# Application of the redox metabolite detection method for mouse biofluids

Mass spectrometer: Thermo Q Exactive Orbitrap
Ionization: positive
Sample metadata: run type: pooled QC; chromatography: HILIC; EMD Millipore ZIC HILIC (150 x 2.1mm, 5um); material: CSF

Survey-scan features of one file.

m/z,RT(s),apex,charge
191.066,540,1.9e5,-
180.086,540,1.7e5,-
233.026,540,1.2e5,-
214.995,542,2.6e5,-
398.016,542,1.3e5,-
376.056,542,1.1e5,-
174.040,543,6.2e5,1
240.047,543,2.5e5,-
131.053,545,9.1e5,-
435.019,545,2.6e5,1
743.088,545,2.3e5,1
209.077,545,1.8e5,-
351.055,545,1.4e5,-
377.038,545,1.1e5,-
199.021,546,1.9e7,1
383.038,546,7.7e6,1
177.039,546,7.1e6,1
361.056,546,3.1e6,1
382.042,546,1.9e6,-
141.018,546,1.5e6,1
378.083,546,1.4e6,1
276.998,546,1.3e6,-
375.052,546,8.9e5,-
360.060,546,8.3e5,-
567.049,546,8.0e5,1
129.018,546,7.6e5,1
194.066,546,6.7e5,1
114.091,546,6.2e5,-
373.037,546,5.6e5,1
162.076,546,4.7e5,-
399.012,546,4.6e5,-
95.013,546,3.9e5,-
377.087,546,3.5e5,-
368.082,546,3.4e5,1
348.070,546,3.3e5,1
461.016,546,2.7e5,-
159.117,546,2.1e5,-
129.066,546,1.9e5,-
575.035,546,1.7e5,-
159.029,546,1.4e5,-
293.097,546,1.3e5,-
284.028,548,8.8e5,2
375.040,548,7.5e5,-
135.101,548,6.5e5,-
376.038,548,4.7e5,2
372.044,548,4.3e5,2
233.076,548,4.3e5,-
566.042,548,3.6e5,-
255.016,548,2.8e5,-
210.061,548,2.7e5,-
416.067,548,2.6e5,1
237.006,548,2.4e5,-
148.004,548,2.1e5,-
468.046,548,1.5e5,2
375.539,548,1.4e5,-
377.028,548,1.1e5,-
113.023,548,1.1e5,-
214.986,548,1.1e5,-
126.022,549,1.1e6,-
551.072,549,4.4e5,1
559.055,549,1.4e5,-
550.065,549,1.4e5,-
84.044,552,3.6e6,1
130.045,552,5.3e5,-
281.061,552,2.7e5,-
130.089,552,1.7e5,-
147.076,554,9.6e7,1
101.071,554,1.0e6,1
148.073,554,7.6e5,-
391.018,554,6.8e5,-
171.076,554,5.3e5,-
256.012,554,1.7e5,-
130.050,555,8.1e7,1
169.058,555,1.1e6,-
102.055,555,2.3e5,-
131.047,555,2.2e5,-
130.009,558,1.2e5,-
74.096,559,6.0e6,-
114.091,559,5.8e5,-
263.087,559,2.4e5,-
342.139,559,2.1e5,-
185.032,559,1.5e5,-
147.028,559,1.2e5,-
169.058,561,2.1e6,1
151.048,561,3.2e5,-
152.032,561,1.9e5,-
191.040,561,1.5e5,-
267.097,561,1.4e5,-
302.994,564,1.5e5,-
360.149,564,1.3e5,-
221.003,565,6.7e5,1
412.999,565,1.4e5,-
397.022,565,1.3e5,-
144.982,567,3.1e5,-
102.128,567,2.3e5,-
237.108,567,1.4e5,-
365.105,568,1.2e6,1
419.017,568,1.3e5,-
74.096,570,5.4e6,-
214.032,570,3.3e5,1
